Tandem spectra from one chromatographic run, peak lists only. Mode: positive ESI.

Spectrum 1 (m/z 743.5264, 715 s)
740.508, int 100.0
725.501, int 68.7
740.174, int 58.8
725.832, int 58.1
740.844, int 54.7
467.312, int 37.5
438.291, int 36.7
447.295, int 36.1
726.168, int 35.7
621.420, int 32.5
737.502, int 30.9
741.181, int 29.2
389.252, int 28.1
117.097, int 27.2

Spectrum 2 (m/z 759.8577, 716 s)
759.857, int 100.0
489.325, int 4.3
518.344, int 4.2
409.270, int 4.0
496.330, int 4.0
438.291, int 3.7
460.306, int 3.7
433.281, int 3.7
431.283, int 3.5
447.295, int 3.3
737.502, int 3.1
402.262, int 3.1
467.314, int 3.1
117.096, int 2.9

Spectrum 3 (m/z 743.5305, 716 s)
740.505, int 100.0
438.291, int 65.2
467.313, int 58.7
740.846, int 52.2
496.332, int 51.0
740.174, int 50.5
679.460, int 49.9
409.270, int 49.7
725.832, int 47.9
725.499, int 46.2
737.502, int 45.5
621.421, int 37.4
740.249, int 37.1
447.295, int 36.0

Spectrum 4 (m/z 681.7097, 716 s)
681.707, int 100.0
678.460, int 5.4
504.322, int 4.9
679.460, int 4.6
468.313, int 4.5
518.347, int 4.5
395.259, int 4.4
678.707, int 4.3
678.420, int 3.9
475.311, int 3.9
133.091, int 3.8
562.370, int 3.8
569.373, int 3.7
381.241, int 3.5

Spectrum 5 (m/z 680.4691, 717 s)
677.411, int 100.0
677.958, int 38.7
678.417, int 36.5
678.198, int 34.0
678.450, int 33.1
676.962, int 24.0
519.334, int 23.6
467.311, int 20.3
642.424, int 19.6
417.265, int 19.4
438.292, int 19.3
410.254, int 19.2
497.324, int 18.4
677.704, int 17.9

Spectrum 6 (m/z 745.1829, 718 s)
745.183, int 100.0
467.313, int 8.7
438.291, int 8.4
409.270, int 6.9
737.504, int 6.8
496.333, int 6.7
525.354, int 6.5
447.295, int 6.1
679.463, int 5.9
380.251, int 5.3
621.419, int 5.0
505.339, int 4.7
389.253, int 4.7
117.097, int 4.6

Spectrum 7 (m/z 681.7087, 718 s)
681.711, int 100.0
447.293, int 5.8
679.466, int 5.8
563.370, int 5.1
424.275, int 5.0
533.355, int 4.4
117.097, int 4.3
496.338, int 4.1
526.350, int 4.0
489.324, int 4.0
482.317, int 4.0
389.252, int 3.9
402.259, int 3.8
657.445, int 3.8

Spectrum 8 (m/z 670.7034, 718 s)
670.706, int 100.0
667.452, int 7.3
667.196, int 6.8
533.351, int 4.5
417.268, int 4.4
226.959, int 4.2
409.270, int 4.2
511.336, int 4.0
667.699, int 4.0
446.294, int 3.9
620.419, int 3.9
467.313, int 3.7
468.300, int 3.7
555.369, int 3.5

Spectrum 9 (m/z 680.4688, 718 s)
677.408, int 100.0
678.417, int 37.7
504.332, int 32.8
117.097, int 32.2
677.472, int 28.3
678.208, int 25.9
133.092, int 25.0
533.353, int 23.2
505.335, int 21.7
534.344, int 21.6
554.375, int 20.7
677.964, int 18.9
453.294, int 18.4
489.327, int 18.0

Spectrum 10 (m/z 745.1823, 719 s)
745.182, int 100.0
438.290, int 7.7
409.272, int 7.2
737.501, int 6.9
496.333, int 6.8
467.312, int 6.6
525.353, int 6.5
679.464, int 6.4
447.296, int 5.7
389.255, int 5.1
505.336, int 5.1
117.097, int 4.9
467.816, int 4.8
380.251, int 4.4

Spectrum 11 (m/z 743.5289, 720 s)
438.291, int 100.0
467.310, int 86.3
409.269, int 81.7
447.296, int 80.8
496.332, int 78.4
525.351, int 69.5
737.501, int 68.3
679.458, int 65.2
621.420, int 63.2
380.249, int 62.8
563.377, int 60.3
389.255, int 58.3
505.337, int 52.6
117.097, int 52.3

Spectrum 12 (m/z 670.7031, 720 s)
670.703, int 100.0
667.200, int 7.5
569.380, int 5.6
667.457, int 5.6
468.303, int 5.1
519.334, int 4.9
526.347, int 4.8
482.318, int 4.4
461.294, int 4.1
651.425, int 3.8
175.136, int 3.7
417.268, int 3.7
381.238, int 3.6
504.325, int 3.4

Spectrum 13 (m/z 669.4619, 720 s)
666.459, int 100.0
666.211, int 97.3
665.955, int 75.0
666.711, int 61.9
666.955, int 61.9
667.449, int 48.1
667.206, int 42.5
226.957, int 41.2
158.970, int 34.5
482.320, int 22.5
511.335, int 21.9
475.306, int 19.2
157.128, int 17.3
395.255, int 17.1

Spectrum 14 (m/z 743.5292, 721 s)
438.289, int 100.0
496.331, int 77.3
467.311, int 76.0
737.500, int 74.9
409.269, int 71.7
525.354, int 65.2
447.293, int 61.8
505.334, int 60.8
679.458, int 58.6
621.419, int 53.2
563.377, int 49.5
389.255, int 48.8
175.137, int 47.3
117.096, int 46.4

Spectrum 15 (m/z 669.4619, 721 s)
666.207, int 100.0
666.458, int 85.8
666.708, int 67.3
665.961, int 65.8
667.200, int 46.8
666.952, int 43.9
226.955, int 39.1
667.443, int 34.1
533.350, int 29.4
446.286, int 26.1
447.288, int 24.1
389.255, int 22.2
667.696, int 18.9
598.396, int 18.0

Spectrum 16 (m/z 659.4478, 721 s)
659.446, int 100.0
656.441, int 20.6
656.191, int 9.7
655.936, int 9.5
656.691, int 9.5
417.271, int 7.2
656.940, int 6.7
438.290, int 5.4
216.926, int 5.1
569.378, int 5.1
554.373, int 5.1
555.367, int 5.0
540.362, int 4.9
467.312, int 4.8

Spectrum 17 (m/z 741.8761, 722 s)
438.291, int 100.0
467.310, int 99.2
409.270, int 92.8
496.331, int 87.5
737.501, int 79.9
447.295, int 74.4
525.353, int 72.8
679.460, int 67.2
621.418, int 65.8
380.250, int 60.9
505.336, int 59.5
554.375, int 58.8
389.255, int 57.1
496.836, int 57.0

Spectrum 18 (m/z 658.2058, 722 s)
656.190, int 100.0
656.440, int 83.8
655.939, int 54.2
656.703, int 24.7
482.318, int 24.1
547.362, int 21.4
175.136, int 21.2
439.782, int 20.2
540.362, int 20.2
569.883, int 19.1
504.328, int 18.7
117.096, int 18.3
511.338, int 18.2
395.255, int 18.0

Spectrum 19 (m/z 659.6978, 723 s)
659.697, int 100.0
656.445, int 7.0
656.199, int 6.9
540.358, int 4.5
409.268, int 4.4
175.138, int 4.4
117.097, int 4.2
395.252, int 3.9
569.381, int 3.9
453.290, int 3.8
583.394, int 3.8
133.091, int 3.7
475.312, int 3.6
504.334, int 3.5

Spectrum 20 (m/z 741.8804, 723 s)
467.313, int 100.0
438.293, int 82.3
447.296, int 79.9
496.333, int 74.6
409.270, int 74.3
737.503, int 73.8
525.354, int 71.0
621.418, int 63.4
505.337, int 57.1
679.462, int 55.1
380.250, int 49.5
389.254, int 48.8
117.097, int 48.6
554.376, int 48.2

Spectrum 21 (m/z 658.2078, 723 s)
656.187, int 100.0
656.442, int 90.9
655.944, int 61.9
656.697, int 59.1
226.955, int 50.5
117.097, int 48.4
511.341, int 48.2
482.823, int 40.2
620.411, int 39.1
496.337, int 36.6
446.291, int 36.0
453.296, int 34.7
431.284, int 33.8
158.969, int 33.3

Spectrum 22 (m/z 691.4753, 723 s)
670.953, int 100.0
467.310, int 73.0
226.955, int 69.6
554.373, int 61.8
409.273, int 52.0
496.335, int 51.4
689.447, int 51.0
117.095, int 49.9
691.465, int 49.9
438.290, int 49.4
671.202, int 48.7
525.357, int 47.3
670.703, int 42.2
216.928, int 40.9

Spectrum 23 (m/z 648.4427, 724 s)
648.441, int 100.0
645.435, int 36.5
645.185, int 31.9
645.685, int 19.7
644.938, int 19.3
460.306, int 10.5
646.941, int 9.7
431.284, int 8.3
646.432, int 8.1
409.274, int 7.7
645.940, int 6.9
482.316, int 6.4
438.287, int 6.0
505.331, int 5.7

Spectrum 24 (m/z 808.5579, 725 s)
808.557, int 100.0
759.858, int 6.4
117.097, int 6.0
446.291, int 5.7
504.328, int 5.6
759.524, int 5.0
157.128, int 4.4
795.547, int 4.4
175.139, int 4.4
760.192, int 4.2
475.312, int 4.1
533.350, int 4.0
591.398, int 3.9
446.796, int 3.7

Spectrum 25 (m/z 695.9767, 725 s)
692.968, int 100.0
692.718, int 94.3
695.975, int 69.5
692.466, int 62.0
693.220, int 51.0
693.467, int 25.0
681.706, int 23.7
681.957, int 15.1
693.718, int 11.9
226.956, int 11.4
682.215, int 10.6
525.352, int 10.0
681.450, int 9.3
438.292, int 9.1

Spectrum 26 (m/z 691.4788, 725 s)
670.950, int 100.0
671.206, int 91.6
226.956, int 86.4
496.337, int 85.3
438.291, int 77.8
175.139, int 75.9
409.274, int 75.9
689.443, int 67.9
554.379, int 62.9
583.397, int 61.0
525.354, int 60.1
117.097, int 59.5
691.469, int 58.3
525.854, int 57.8

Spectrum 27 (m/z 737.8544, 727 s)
447.298, int 100.0
117.097, int 92.5
505.337, int 84.8
409.270, int 83.5
467.312, int 83.0
438.292, int 79.2
621.419, int 76.8
175.138, int 72.6
679.463, int 71.3
563.377, int 68.0
389.255, int 66.9
496.334, int 60.3
525.354, int 51.9
554.376, int 51.3

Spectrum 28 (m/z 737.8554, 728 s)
117.097, int 100.0
438.293, int 88.0
467.311, int 84.5
505.338, int 80.7
447.296, int 78.0
409.271, int 72.8
175.138, int 70.3
563.379, int 64.0
380.249, int 60.2
621.420, int 60.0
525.354, int 58.3
496.333, int 56.2
389.253, int 54.9
679.463, int 52.1

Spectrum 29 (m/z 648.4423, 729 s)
648.438, int 100.0
117.096, int 9.6
431.281, int 9.5
467.310, int 8.8
475.312, int 7.8
583.398, int 6.9
525.348, int 6.8
482.323, int 6.7
388.248, int 6.7
417.269, int 6.6
446.289, int 6.6
468.309, int 6.6
646.431, int 6.4
645.186, int 6.3

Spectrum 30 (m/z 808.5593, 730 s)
808.557, int 100.0
438.292, int 6.6
475.311, int 5.0
753.497, int 5.0
467.314, int 5.0
504.331, int 4.9
117.096, int 4.8
409.270, int 4.4
446.290, int 4.3
562.374, int 4.0
175.137, int 4.0
695.459, int 3.8
679.462, int 3.7
447.294, int 3.7

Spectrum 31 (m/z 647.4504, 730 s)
645.435, int 100.0
438.286, int 83.5
505.333, int 71.1
645.181, int 68.1
475.307, int 64.0
431.272, int 59.5
563.367, int 59.5
525.362, int 57.4
577.390, int 57.0
511.333, int 54.5
351.232, int 52.5
374.234, int 52.0
175.136, int 51.6
467.320, int 51.2

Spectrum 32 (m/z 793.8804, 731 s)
793.880, int 100.0
745.181, int 7.6
745.518, int 6.4
744.849, int 6.0
496.333, int 5.6
453.296, int 4.8
175.140, int 4.8
511.336, int 4.6
438.292, int 4.5
117.097, int 4.0
569.384, int 3.8
540.358, int 3.8
409.272, int 3.7
745.853, int 3.7

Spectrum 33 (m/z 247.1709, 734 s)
124.092, int 100.0
148.092, int 24.8
165.119, int 10.2
107.067, int 7.2
125.095, int 4.1

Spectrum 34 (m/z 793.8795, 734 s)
793.885, int 100.0
744.845, int 9.7
409.270, int 9.4
117.098, int 9.4
467.317, int 8.9
395.763, int 8.2
226.954, int 7.9
745.178, int 7.9
453.292, int 7.6
482.311, int 7.4
525.351, int 7.3
554.370, int 7.3
424.273, int 7.3
679.462, int 7.1

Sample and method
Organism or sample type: Mus musculus
Instrument: impact
Study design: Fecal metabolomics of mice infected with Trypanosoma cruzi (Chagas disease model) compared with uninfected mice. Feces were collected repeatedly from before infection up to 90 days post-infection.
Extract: 50% methanol
Material: feces
Latitude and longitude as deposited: 32.84 N, 117.26 W
Health: healthy
Treatment: uninfected control
Method: LC-MS C18 positive ESI, maXis Impact
Time: day 35 post-infection
Infection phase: post
Keywords: Chagas, fecal, Trypanosoma cruzi
MassIVE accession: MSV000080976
